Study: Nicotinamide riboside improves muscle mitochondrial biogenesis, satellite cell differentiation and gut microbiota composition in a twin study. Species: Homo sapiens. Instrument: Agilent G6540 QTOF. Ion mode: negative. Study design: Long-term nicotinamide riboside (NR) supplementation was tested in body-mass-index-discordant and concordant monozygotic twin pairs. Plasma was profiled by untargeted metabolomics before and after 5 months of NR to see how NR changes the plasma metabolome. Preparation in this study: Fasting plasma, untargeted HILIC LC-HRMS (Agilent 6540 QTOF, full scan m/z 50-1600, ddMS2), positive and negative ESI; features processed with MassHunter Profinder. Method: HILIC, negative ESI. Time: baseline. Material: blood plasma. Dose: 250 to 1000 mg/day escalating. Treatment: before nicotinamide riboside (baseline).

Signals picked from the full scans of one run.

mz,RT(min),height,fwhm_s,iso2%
541.001,4.45,1.1e3,8,-
551.000,4.45,1.1e3,13,-
396.998,4.45,1.0e3,12,-
332.998,4.45,9.9e2,10,-
421.004,4.45,9.8e2,7,-
520.994,4.45,9.6e2,24,-
464.996,4.45,9.5e2,17,-
797.012,4.45,8.4e2,9,-
306.996,4.46,1.1e3,10,-
346.995,4.46,1.0e3,18,-
302.991,4.46,1.0e3,9,-
446.992,4.46,1.0e3,21,-
500.990,4.46,1.0e3,7,-
284.996,4.46,9.5e2,7,-
483.001,4.46,9.3e2,10,-
455.003,4.46,8.7e2,7,-
366.992,4.47,9.8e2,7,-
645.000,4.47,9.8e2,9,-
304.989,4.47,8.9e2,13,-
423.000,4.48,1.3e3,18,-
532.995,4.48,1.1e3,6,-
386.992,4.48,1.1e3,15,-
433.001,4.48,1.1e3,9,-
256.987,4.48,9.6e2,20,-
643.005,4.48,9.0e2,12,-
697.005,4.48,8.7e2,15,-
292.990,4.48,8.4e2,7,-
320.998,4.48,8.3e2,7,-
536.999,4.49,1.0e3,6,-
566.996,4.49,9.8e2,10,-
412.997,4.49,9.5e2,6,-
478.993,4.49,9.2e2,6,-
434.998,4.49,9.0e2,9,-
513.006,4.49,8.9e2,7,-
505.002,4.50,1.2e3,9,-
468.993,4.50,1.1e3,23,-
430.998,4.50,1.0e3,9,-
280.988,4.50,9.1e2,9,-
639.000,4.50,9.0e2,12,-
641.002,4.50,8.9e2,10,-
694.984,4.50,8.8e2,4,-
683.002,4.50,8.5e2,12,-
813.006,4.50,8.5e2,23,-
378.997,4.51,1.1e3,13,-
721.001,4.51,9.2e2,13,-
436.997,4.51,8.6e2,18,-
560.997,4.51,8.6e2,10,-
414.998,4.51,8.6e2,5,-
602.997,4.52,1.0e3,10,-
180.989,4.53,1.1e3,10,-
635.002,4.53,9.5e2,9,-
601.000,4.53,9.3e2,4,-
797.008,4.53,8.9e2,5,-
388.999,4.54,9.4e2,5,-
511.004,4.54,8.9e2,7,-
711.008,4.54,8.8e2,6,-
480.996,4.54,8.5e2,5,-
280.984,4.54,8.4e2,4,-
356.991,4.55,1.2e3,8,-
508.991,4.55,1.2e3,17,-
424.988,4.55,9.8e2,5,-
450.991,4.56,1.0e3,3,-
412.989,4.56,9.4e2,6,-
1302.766,4.58,8.5e2,9,-
1472.736,4.64,9.0e2,8,-
1404.745,4.65,1.1e3,9,-
1336.761,4.66,1.3e3,9,-
962.830,4.67,1.1e3,6,-
1166.790,4.67,1.1e3,6,-
1234.778,4.67,9.3e2,8,-
1098.799,4.68,1.1e3,7,-
826.852,4.68,8.9e2,9,-
894.840,4.69,1.0e3,8,-
244.988,4.70,1.1e3,4,-
416.995,4.71,8.3e2,4,-
344.982,4.73,1.3e3,9,-
598.997,4.73,8.6e2,7,-
218.989,4.74,1.1e3,9,-
586.999,4.76,9.3e2,12,-
448.997,4.76,9.0e2,6,-
552.996,4.77,8.6e2,7,-
666.995,4.77,8.3e2,11,-
306.997,4.78,9.5e2,7,-
332.995,4.78,9.3e2,9,-
466.995,4.78,9.0e2,4,-
318.990,4.78,8.8e2,5,-
669.004,4.78,8.8e2,18,-
420.999,4.78,8.5e2,6,-
772.998,4.79,8.6e2,10,-
186.103,4.79,8.4e2,14,-
430.990,4.79,8.4e2,12,-
562.998,4.80,8.3e2,11,-
440.999,4.81,9.6e2,10,-
230.985,4.81,9.1e2,7,-
372.991,4.81,8.4e2,4,-
510.881,4.82,9.5e2,10,-
418.991,4.82,8.8e2,13,-
408.990,4.83,9.4e2,26,-
300.993,4.84,1.1e3,13,-
280.983,4.84,9.7e2,13,-
450.988,4.84,9.3e2,6,-
296.995,4.84,8.5e2,12,-
391.001,4.85,1.3e3,2,-
554.998,4.85,9.5e2,11,-
368.994,4.85,8.5e2,7,-
438.995,4.86,9.5e2,13,-
356.994,4.87,1.0e3,13,-
408.997,4.87,9.3e2,6,-
348.992,4.87,8.9e2,18,-
472.995,4.87,8.5e2,13,-
667.004,4.88,1.0e3,7,-
410.994,4.89,9.2e2,12,-
390.994,4.89,9.1e2,5,-
647.003,4.89,8.3e2,24,-
444.979,4.90,9.8e2,7,-
475.001,4.90,9.7e2,6,-
630.999,4.90,9.5e2,12,-
526.992,4.91,1.1e3,18,-
569.001,4.91,8.9e2,15,-
480.992,4.92,1.0e3,5,-
256.987,4.92,9.4e2,7,-
674.997,4.92,9.2e2,30,-
318.986,4.93,1.0e3,20,-
370.996,4.93,9.4e2,18,-
391.000,4.94,1.1e3,9,-
482.998,4.94,1.0e3,13,-
354.991,4.94,8.6e2,6,-
637.005,4.95,1.1e3,6,-
324.990,4.95,1.1e3,12,-
514.995,4.95,1.0e3,10,-
704.999,4.96,9.8e2,13,-
368.988,4.96,9.3e2,4,-
615.000,4.96,9.1e2,4,-
396.994,4.96,9.1e2,23,-
532.995,4.97,9.0e2,6,-
535.002,4.98,1.1e3,27,-
530.993,4.99,8.9e2,4,-
568.995,4.99,8.7e2,12,-
338.998,4.99,8.4e2,19,-
259.002,5.00,1.2e3,12,-
300.994,5.00,1.0e3,15,-
286.991,5.00,9.7e2,7,-
341.000,5.01,1.1e3,4,-
549.001,5.01,9.2e2,27,-
499.002,5.01,9.0e2,11,-
328.991,5.01,8.9e2,4,-
434.997,5.01,8.6e2,20,-
426.990,5.02,1.3e3,11,-
550.998,5.02,1.0e3,18,-
336.991,5.02,9.9e2,20,-
298.995,5.02,9.9e2,4,-
412.996,5.02,9.6e2,6,-
378.997,5.02,9.4e2,4,-
449.000,5.02,9.3e2,9,-
701.007,5.02,9.2e2,12,-
435.001,5.02,9.2e2,4,-
403.000,5.02,8.9e2,9,-
733.005,5.02,8.8e2,10,-
562.996,5.02,8.7e2,5,-
522.997,5.03,1.3e3,10,-
344.985,5.03,1.3e3,10,-
268.988,5.03,1.2e3,31,-
316.948,5.03,1.2e3,9,-
500.996,5.03,1.1e3,11,-
540.995,5.03,1.1e3,26,-
624.998,5.03,1.0e3,7,-
455.000,5.03,9.9e2,21,-
354.994,5.03,9.5e2,18,-
605.000,5.03,9.4e2,35,-
718.999,5.03,8.7e2,9,-
558.992,5.03,8.6e2,22,-
596.998,5.04,1.2e3,3,-
458.991,5.04,1.1e3,34,-
516.998,5.04,1.1e3,11,-
470.997,5.04,9.4e2,18,-
805.009,5.04,8.9e2,8,-
685.001,5.04,8.8e2,16,-
564.996,5.04,8.7e2,21,-
594.998,5.04,8.7e2,6,-
484.994,5.04,8.6e2,13,-
384.938,5.05,9.2e2,7,-
292.989,5.05,8.7e2,5,-
374.988,5.06,1.0e3,5,-
316.950,5.06,1.0e3,13,-
667.003,5.06,8.7e2,13,-
635.000,5.06,8.7e2,27,-
594.991,5.07,1.2e3,9,-
476.998,5.09,8.7e2,12,-
388.997,5.10,9.0e2,12,-
262.994,5.10,9.0e2,8,-
398.998,5.11,1.0e3,8,-
346.995,5.12,9.6e2,18,-
528.998,5.12,9.1e2,25,-
392.987,5.12,8.4e2,17,-
588.993,5.13,1.0e3,15,-
673.000,5.13,9.2e2,25,-
490.994,5.14,1.1e3,35,-
565.005,5.14,1.0e3,7,-
426.992,5.14,8.7e2,9,-
492.990,5.15,9.6e2,7,-
803.001,5.15,8.5e2,17,-
416.994,5.16,1.1e3,23,-
406.995,5.16,1.0e3,21,-
444.984,5.16,1.0e3,7,-
336.993,5.17,1.3e3,12,-
316.994,5.17,1.1e3,11,-
322.990,5.17,1.1e3,9,-
314.990,5.17,1.0e3,15,-
318.987,5.18,1.1e3,9,-
546.996,5.18,1.1e3,26,-
505.001,5.18,1.1e3,24,-
374.993,5.18,1.1e3,6,-
341.000,5.18,1.1e3,9,-
272.993,5.18,9.0e2,10,-
638.997,5.18,8.9e2,34,-
690.993,5.18,8.5e2,4,-
602.998,5.18,8.5e2,32,-
428.997,5.18,8.4e2,23,-
598.999,5.19,1.0e3,23,-
484.994,5.19,9.3e2,4,-
837.000,5.19,9.2e2,17,-
339.000,5.19,8.8e2,6,-
254.989,5.19,8.4e2,15,-
306.998,5.20,1.3e3,20,-
570.998,5.20,1.0e3,35,-
318.994,5.20,9.2e2,7,-
713.000,5.20,9.1e2,34,-
424.991,5.20,8.7e2,21,-
640.999,5.20,8.5e2,28,-
473.000,5.21,1.2e3,23,-
717.001,5.21,1.0e3,35,-
256.985,5.21,1.0e3,8,-
711.000,5.21,8.8e2,9,-
498.994,5.21,8.8e2,6,-
418.996,5.22,1.1e3,10,-
396.987,5.22,9.5e2,5,-
526.993,5.22,9.2e2,7,-
542.997,5.22,9.2e2,33,-
382.997,5.23,1.0e3,24,-
423.000,5.23,1.0e3,22,-
500.996,5.23,1.0e3,15,-
250.993,5.23,1.0e3,13,-
584.999,5.23,9.9e2,48,-
464.999,5.23,9.8e2,12,-
438.995,5.23,9.3e2,42,-
284.999,5.23,9.2e2,10,-
728.998,5.23,9.1e2,7,-
533.002,5.23,9.0e2,15,-
418.991,5.23,8.9e2,4,-
236.995,5.23,8.5e2,12,-
458.997,5.24,1.2e3,4,-
402.999,5.24,9.7e2,17,-
446.997,5.24,9.3e2,25,-
240.990,5.24,9.2e2,10,-
134.865,5.24,9.1e2,16,-
627.001,5.24,8.5e2,18,-
538.997,5.24,8.4e2,5,-
248.054,5.25,1.3e3,2,-
448.992,5.25,1.2e3,14,-
576.993,5.25,1.2e3,15,-
450.991,5.25,1.1e3,6,-
456.995,5.25,1.0e3,23,-
553.004,5.25,1.0e3,10,-
436.995,5.25,1.0e3,23,-
434.993,5.25,9.6e2,6,-
539.003,5.25,9.1e2,14,-
342.990,5.25,9.0e2,26,-
701.005,5.25,8.8e2,17,-
650.996,5.25,8.6e2,12,-
562.995,5.25,8.4e2,13,-
440.995,5.26,1.2e3,64,-
300.993,5.26,1.2e3,17,-
580.998,5.26,1.1e3,23,-
534.995,5.26,1.1e3,17,-
386.993,5.26,1.0e3,31,-
242.988,5.26,1.0e3,21,-
719.004,5.26,9.7e2,29,-
404.993,5.26,9.5e2,18,-
597.002,5.26,9.5e2,18,-
621.002,5.26,9.4e2,3,-
601.000,5.26,9.1e2,27,-
484.999,5.26,8.8e2,13,-
312.988,5.27,1.3e3,8,-
518.998,5.27,1.2e3,12,-
324.992,5.27,1.1e3,42,-
516.995,5.27,1.1e3,10,-
422.996,5.27,9.9e2,7,-
228.993,5.27,9.9e2,5,-
295.054,5.27,9.6e2,17,-
480.997,5.27,9.6e2,23,-
602.992,5.27,8.8e2,10,-
302.989,5.28,1.1e3,17,-
384.996,5.28,1.1e3,12,-
306.994,5.28,1.1e3,7,-
348.994,5.28,1.0e3,17,-
416.999,5.28,9.7e2,18,-
322.993,5.28,9.3e2,18,-
693.000,5.28,9.1e2,28,-
286.993,5.28,9.1e2,7,-
118.993,5.28,8.6e2,22,-
380.988,5.28,8.6e2,3,-
506.994,5.29,9.8e2,45,-
476.990,5.31,1.0e3,28,-
640.998,5.31,9.9e2,23,-
587.003,5.31,9.6e2,15,-
242.052,5.31,9.4e2,15,-
370.999,5.31,8.9e2,12,-
773.011,5.31,8.8e2,3,-
564.997,5.31,8.7e2,9,-
665.001,5.31,8.4e2,45,-
555.001,5.32,1.2e3,34,-
504.998,5.32,1.1e3,11,-
336.996,5.32,1.1e3,4,-
654.998,5.32,9.7e2,46,-
622.999,5.32,9.5e2,7,-
296.997,5.32,9.2e2,18,-
624.997,5.32,8.7e2,21,-
208.985,5.32,8.6e2,18,-
702.990,5.32,8.4e2,7,-
610.998,5.32,8.4e2,31,-
325.055,5.33,1.3e3,20,-
458.991,5.33,1.2e3,15,-
450.998,5.33,1.2e3,13,-
420.996,5.33,1.1e3,21,-
482.999,5.33,1.1e3,31,-
107.035,5.33,1.0e3,9,-
508.994,5.33,9.3e2,13,-
536.999,5.33,9.3e2,62,-
607.003,5.33,9.3e2,13,-
478.995,5.33,8.6e2,28,-
550.993,5.33,8.6e2,9,-
274.994,5.34,1.1e3,24,-
452.999,5.34,1.0e3,21,-
354.992,5.34,9.9e2,9,-
346.993,5.34,8.8e2,4,-
708.996,5.34,8.7e2,3,-
436.987,5.35,1.3e3,7,-
285.083,5.35,1.3e3,15,-
262.995,5.35,1.2e3,15,-
318.992,5.35,1.1e3,8,-
190.995,5.35,9.6e2,12,-
893.009,5.35,9.1e2,19,-
670.997,5.35,8.8e2,11,-
629.008,5.35,8.8e2,12,-
192.990,5.36,1.1e3,23,-
423.002,5.36,1.0e3,7,-
320.996,5.36,1.0e3,5,-
637.003,5.36,9.2e2,10,-
362.992,5.36,9.0e2,13,-
679.012,5.36,8.6e2,7,-
512.999,5.37,1.1e3,13,-
292.988,5.37,1.1e3,5,-
252.994,5.37,1.1e3,12,-
94.995,5.37,1.0e3,20,-
474.993,5.37,9.6e2,40,-
663.003,5.37,9.1e2,20,-
563.000,5.37,9.0e2,9,-
691.002,5.37,8.9e2,10,-
228.991,5.37,8.7e2,18,-
561.002,5.37,8.4e2,7,-
518.991,5.38,1.2e3,9,-
522.999,5.38,1.1e3,34,-
400.993,5.38,1.1e3,7,-
540.997,5.38,1.1e3,21,-
291.003,5.38,1.0e3,7,-
615.000,5.38,1.0e3,30,-
494.993,5.38,9.9e2,4,-
707.007,5.38,9.6e2,8,-
304.989,5.38,9.5e2,35,-
546.998,5.38,9.4e2,54,-
316.949,5.38,9.4e2,12,-
352.989,5.38,9.3e2,6,-
460.999,5.38,9.1e2,16,-
398.998,5.38,8.9e2,16,-
1033.987,5.39,1.3e3,31,-
635.005,5.39,1.1e3,9,-
312.985,5.39,9.0e2,4,-
865.005,5.39,9.0e2,11,-
569.001,5.39,9.0e2,20,-
567.000,5.39,9.0e2,48,-
687.001,5.39,8.8e2,24,-
651.001,5.39,8.8e2,21,-
496.998,5.39,8.5e2,7,-
432.998,5.40,1.1e3,15,-
414.999,5.40,1.1e3,9,-
131.035,5.40,1.0e3,12,-
302.989,5.40,9.9e2,6,-
690.995,5.40,9.1e2,4,-
180.988,5.41,1.3e3,37,-
444.986,5.41,1.2e3,20,-
61.989,5.41,1.2e3,11,-
332.998,5.41,1.1e3,38,-
338.993,5.41,1.0e3,21,-
526.995,5.41,9.7e2,5,-
206.989,5.41,9.2e2,6,-
471.002,5.42,1.2e3,3,-
515.000,5.42,1.1e3,12,-
149.045,5.42,1.0e3,15,-
452.998,5.42,1.0e3,29,-
572.996,5.42,9.7e2,29,-
